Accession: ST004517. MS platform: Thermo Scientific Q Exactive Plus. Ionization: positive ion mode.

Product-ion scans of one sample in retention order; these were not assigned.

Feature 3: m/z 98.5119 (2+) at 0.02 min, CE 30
'81.0701','100' / '72.9377','28' / '79.0547','28' / '87.0042','27' / '113.9636','22' / '131.9741','17' / '56.9428','13' / '57.9354','12' / '90.9478','11' / '55.0548','11' / '88.0046','9' / '70.0657','9' / '71.0497','9' / '53.0393','7' / '115.9643','7' / '96.0091','6' / '98.5119','6' / '97.0098','6'.

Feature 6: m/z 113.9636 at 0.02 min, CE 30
'111.3371','100' / '71.4403','95' / '57.9984','84' / '83.1545','81'.

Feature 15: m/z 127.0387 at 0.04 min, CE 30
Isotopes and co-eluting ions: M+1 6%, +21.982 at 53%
'54.9422','100' / '70.4493','91' / '80.9163','86'.

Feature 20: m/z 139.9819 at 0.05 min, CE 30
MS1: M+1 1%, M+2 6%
'116.9660','100' / '139.9822','46' / '93.2334','15' / '51.4888','14' / '70.5430','12'.

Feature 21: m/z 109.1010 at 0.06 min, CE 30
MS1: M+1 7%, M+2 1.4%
'81.7965','100' / '51.7216','92' / '78.4856','91' / '58.4599','88'.

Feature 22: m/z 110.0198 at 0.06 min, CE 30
'69.6210','100' / '97.4252','69' / '94.0500','58' / '100.9767','48' / '84.6721','47' / '87.9324','47' / '100.6266','43'.

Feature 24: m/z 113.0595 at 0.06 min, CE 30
'59.3631','100' / '80.0076','88' / '102.8665','87' / '99.7464','82' / '80.4270','81'.

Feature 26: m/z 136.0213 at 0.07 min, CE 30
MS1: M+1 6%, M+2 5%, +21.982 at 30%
'136.0216','100' / '69.9899','89' / '97.4251','88' / '106.5514','49' / '74.6034','46' / '61.9495','46' / '74.8122','45' / '76.4316','44'.

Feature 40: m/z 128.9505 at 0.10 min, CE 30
'107.1071','100' / '95.3666','100' / '68.2824','97' / '79.0712','85'.

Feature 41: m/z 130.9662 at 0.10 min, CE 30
'111.7152','100' / '109.4613','88' / '75.0614','88' / '72.9376','87' / '52.6568','85' / '65.9844','79'.

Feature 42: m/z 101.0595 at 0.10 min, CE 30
'55.5379','100' / '51.1043','90' / '70.9504','80' / '77.8819','77' / '51.5583','71' / '75.8248','66'.

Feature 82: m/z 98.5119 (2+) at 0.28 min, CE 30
'81.0701','100' / '87.0042','40' / '72.9376','37' / '113.9636','36' / '79.0544','36' / '131.9742','22' / '70.0655','19' / '56.9429','14' / '90.9476','14' / '88.0043','13' / '57.9353','12' / '55.0548','9' / '53.0392','9' / '115.9639','8' / '116.9655','7' / '97.0092','7' / '71.0494','6' / '81.0333','6'.

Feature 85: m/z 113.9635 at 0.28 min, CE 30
'70.5999','100' / '77.1038','94' / '109.1916','87' / '63.9736','86' / '95.7384','81' / '109.5048','71' / '61.9987','70' / '68.7300','68'.

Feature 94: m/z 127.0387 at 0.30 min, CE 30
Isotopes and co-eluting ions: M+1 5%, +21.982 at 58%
'64.9488','100' / '52.4829','97'.

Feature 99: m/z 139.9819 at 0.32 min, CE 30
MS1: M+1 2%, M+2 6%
'116.9658','100' / '139.9822','86' / '80.9455','23' / '128.9379','16'.

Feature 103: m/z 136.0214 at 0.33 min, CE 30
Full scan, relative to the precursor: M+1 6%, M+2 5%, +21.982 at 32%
'136.0217','100' / '61.9629','49' / '90.8723','45' / '114.0472','43'.

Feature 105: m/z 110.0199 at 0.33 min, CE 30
'55.2191','100' / '58.8977','98'.

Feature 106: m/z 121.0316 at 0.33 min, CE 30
'70.5967','100' / '58.8699','74'.

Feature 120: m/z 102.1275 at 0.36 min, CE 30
'82.0475','100' / '86.1638','99' / '97.4245','96'.

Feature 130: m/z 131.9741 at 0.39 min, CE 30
'131.9749','100' / '71.5991','100' / '57.8260','97' / '72.9375','89' / '76.4139','87'.

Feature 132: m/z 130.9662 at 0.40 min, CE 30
'76.9197','100' / '54.3510','99' / '70.5977','97' / '77.3429','96' / '79.8986','90' / '128.6103','90' / '60.2037','89' / '110.4180','76'.

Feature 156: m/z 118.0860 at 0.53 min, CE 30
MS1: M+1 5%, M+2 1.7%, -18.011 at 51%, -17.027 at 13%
'72.1886','100' / '70.3728','96' / '57.0696','95' / '55.6065','88' / '56.5102','86' / '63.0946','84'.

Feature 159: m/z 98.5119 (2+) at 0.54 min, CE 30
'81.0702','100' / '87.0042','37' / '72.9376','26' / '79.0546','24' / '113.9635','22' / '56.9428','14' / '131.9740','13' / '90.9474','11' / '71.0496','11' / '57.9355','11' / '70.0656','10' / '55.0548','10' / '88.0042','8' / '57.0342','7' / '97.0095','6' / '116.9948','6' / '74.0205','5' / '106.4772','5'.

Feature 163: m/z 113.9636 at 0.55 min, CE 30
'69.8256','100' / '108.4328','78' / '97.4223','72'.

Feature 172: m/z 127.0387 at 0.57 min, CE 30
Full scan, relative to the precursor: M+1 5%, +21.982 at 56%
'59.3775','100' / '62.0395','100'.

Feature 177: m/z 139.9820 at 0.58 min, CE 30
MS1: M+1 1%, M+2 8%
'116.9656','100' / '139.9823','71' / '80.9451','21' / '97.0522','16'.

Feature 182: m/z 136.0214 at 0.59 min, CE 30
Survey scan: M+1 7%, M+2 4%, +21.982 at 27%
'136.0222','100' / '126.3062','35' / '131.2547','32' / '77.8306','31' / '66.8714','28'.

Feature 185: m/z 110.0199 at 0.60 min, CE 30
'69.8368','100' / '88.9015','92' / '97.4289','78'.

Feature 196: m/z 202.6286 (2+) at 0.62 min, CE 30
'84.0809','100' / '129.1020','21' / '258.1450','9' / '84.0446','9' / '130.0862','8' / '220.9814','7' / '147.1126','6' / '85.0843','6' / '219.9845','6' / '194.1143','4' / '102.0548','4' / '240.1341','3' / '67.0548','3' / '85.0649','3' / '192.9863','3' / '101.1072','2'.

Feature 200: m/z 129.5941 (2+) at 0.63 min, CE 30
'252.1606','100' / '67.3619','94' / '70.5249','93' / '96.1969','92' / '110.1915','87' / '103.1164','79' / '116.8008','74'.

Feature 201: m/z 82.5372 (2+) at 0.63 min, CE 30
'71.0295','100' / '80.0346','19' / '82.5373','18' / '100.0242','16' / '71.5301','14' / '62.0243','7' / '72.0283','6' / '118.0348','6' / '80.5351','3'.

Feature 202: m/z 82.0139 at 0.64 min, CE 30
'71.0295','100' / '80.0346','18' / '62.0243','7' / '82.0140','4'.

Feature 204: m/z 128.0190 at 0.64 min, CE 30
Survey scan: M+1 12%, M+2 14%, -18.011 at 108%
'128.0195','100' / '100.0246','79' / '118.0359','40' / '83.9085','27' / '110.0516','26'.

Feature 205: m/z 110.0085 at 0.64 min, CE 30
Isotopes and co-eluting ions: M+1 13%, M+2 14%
'97.4253','100' / '70.2773','73' / '60.7514','67' / '52.2224','67'.

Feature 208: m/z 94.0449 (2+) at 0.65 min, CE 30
'71.0296','100' / '80.0346','26' / '82.5373','20' / '71.5300','12' / '68.0500','7' / '72.0283','6' / '100.0243','6' / '80.5351','4' / '62.0243','4' / '83.0381','3' / '118.0348','3' / '91.5423','3' / '94.0451','2'.

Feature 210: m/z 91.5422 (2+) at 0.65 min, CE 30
'100.0243','100' / '118.0348','62' / '80.0347','30' / '82.0141','23' / '136.0453','19' / '101.0251','10' / '102.0219','9' / '119.0358','9' / '89.0397','8' / '123.0404','7' / '91.5423','7' / '141.0507','5' / '80.5353','5' / '117.9594','5' / '120.0326','4' / '98.0070','4' / '117.0509','3' / '79.5371','3'.

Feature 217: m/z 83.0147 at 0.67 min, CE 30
'71.0296','100' / '80.0347','24' / '72.0283','18' / '62.0244','5' / '81.0334','5'.

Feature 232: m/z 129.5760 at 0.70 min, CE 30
'84.0811','100' / '54.9723','23' / '97.1104','23' / '128.0711','22'.

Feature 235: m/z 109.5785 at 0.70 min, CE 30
'68.6910','100' / '97.4244','76' / '68.6875','56' / '83.8378','38' / '75.6294','35' / '80.8396','32'.

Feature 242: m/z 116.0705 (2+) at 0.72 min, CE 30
'69.7517','100' / '97.4259','81' / '139.6788','75' / '227.2037','70' / '60.2684','65' / '108.7949','65' / '153.5534','63'.

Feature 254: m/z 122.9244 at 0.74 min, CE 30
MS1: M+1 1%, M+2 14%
'68.9948','100' / '68.9911','99' / '97.4248','85' / '93.2092','58' / '74.1873','56' / '112.2296','54' / '77.1917','53' / '79.0016','51' / '54.2009','50' / '96.2006','50'.

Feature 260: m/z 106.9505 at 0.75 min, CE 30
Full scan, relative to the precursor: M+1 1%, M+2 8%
'70.2608','100' / '97.4230','76' / '53.2547','70' / '77.5948','68' / '57.1038','66' / '77.2710','65' / '87.5947','63'.

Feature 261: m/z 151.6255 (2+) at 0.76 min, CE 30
'151.6256','100' / '59.0736','86' / '58.0658','70' / '128.6228','21' / '114.1278','15' / '60.0814','9' / '74.0605','9' / '84.0810','9' / '129.1245','3' / '72.0813','3' / '140.1070','3' / '199.1802','3' / '60.0769','2'.

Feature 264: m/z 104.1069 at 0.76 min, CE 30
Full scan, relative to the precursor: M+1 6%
'69.4992','100' / '97.4222','65' / '94.7661','53' / '76.1264','53' / '56.2933','52' / '79.8774','50' / '83.1236','50' / '58.5871','49' / '62.8045','48'.

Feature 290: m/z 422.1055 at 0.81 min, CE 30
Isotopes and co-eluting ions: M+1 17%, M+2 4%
'422.1059','100' / '422.2245','1' / '421.9876','1' / '422.0120','1' / '422.2002','1'.

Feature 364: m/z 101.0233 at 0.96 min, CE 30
'68.4230','100' / '53.1228','95' / '51.8567','91'.

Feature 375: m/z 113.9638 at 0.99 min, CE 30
'68.7917','100' / '97.4243','54' / '61.2595','31' / '70.3903','25' / '50.8111','25'.

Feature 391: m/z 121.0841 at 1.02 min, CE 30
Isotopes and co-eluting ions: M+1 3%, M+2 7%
'69.4974','100' / '69.5004','70' / '97.4226','68' / '112.9834','57' / '78.7193','57' / '50.1271','55'.

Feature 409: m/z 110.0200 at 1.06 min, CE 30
'104.0971','100' / '94.2186','86' / '83.9345','86' / '101.6815','78' / '97.4264','78' / '50.0062','78' / '65.4257','75' / '86.7661','75'.

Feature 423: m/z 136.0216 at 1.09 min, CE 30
'68.4957','100' / '136.0218','73' / '97.4262','63' / '52.2250','28' / '75.0263','26' / '108.3176','26' / '122.0496','23' / '87.4401','23'.

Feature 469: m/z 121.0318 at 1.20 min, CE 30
'69.9871','100' / '97.4240','83' / '52.4763','57'.

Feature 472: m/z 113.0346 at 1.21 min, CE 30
'71.0972','100'.

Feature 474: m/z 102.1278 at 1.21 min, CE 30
'70.3046','100' / '61.1294','86' / '85.6289','82' / '81.1626','73' / '85.3150','63'.

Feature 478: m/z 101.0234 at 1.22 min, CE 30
'85.9779','100' / '61.1992','97' / '80.7095','96' / '70.1350','96' / '80.9648','92'.

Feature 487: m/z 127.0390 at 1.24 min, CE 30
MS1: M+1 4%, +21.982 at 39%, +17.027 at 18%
'109.8881','100' / '87.4686','98' / '121.6558','97' / '104.5477','92'.

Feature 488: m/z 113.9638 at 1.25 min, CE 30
'82.3828','100' / '78.3189','78' / '71.8769','75' / '58.7536','73' / '67.2753','72' / '72.3327','71' / '79.4802','70'.

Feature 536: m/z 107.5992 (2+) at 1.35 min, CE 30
'59.1228','100' / '130.0578','98' / '144.5176','94' / '149.9534','94' / '200.3801','83' / '139.8250','83' / '64.2641','81' / '91.5293','81' / '59.8988','80' / '92.4517','79' / '193.2616','78'.

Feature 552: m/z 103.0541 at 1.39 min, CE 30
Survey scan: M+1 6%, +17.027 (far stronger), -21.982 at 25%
'69.1061','100' / '97.4252','68' / '56.6560','39' / '63.0283','35' / '58.4907','32' / '53.1967','30'.

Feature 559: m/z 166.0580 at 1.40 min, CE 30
'120.0807','100' / '121.0841','4' / '103.0541','3' / '131.0491','3' / '124.0473','3' / '107.0491','2'.

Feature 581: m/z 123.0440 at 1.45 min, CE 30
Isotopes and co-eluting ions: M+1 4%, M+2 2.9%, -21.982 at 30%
'68.5836','100' / '97.4263','65' / '97.5193','38' / '63.6069','36' / '96.2194','35' / '53.3206','33' / '75.5222','32' / '54.2408','30'.
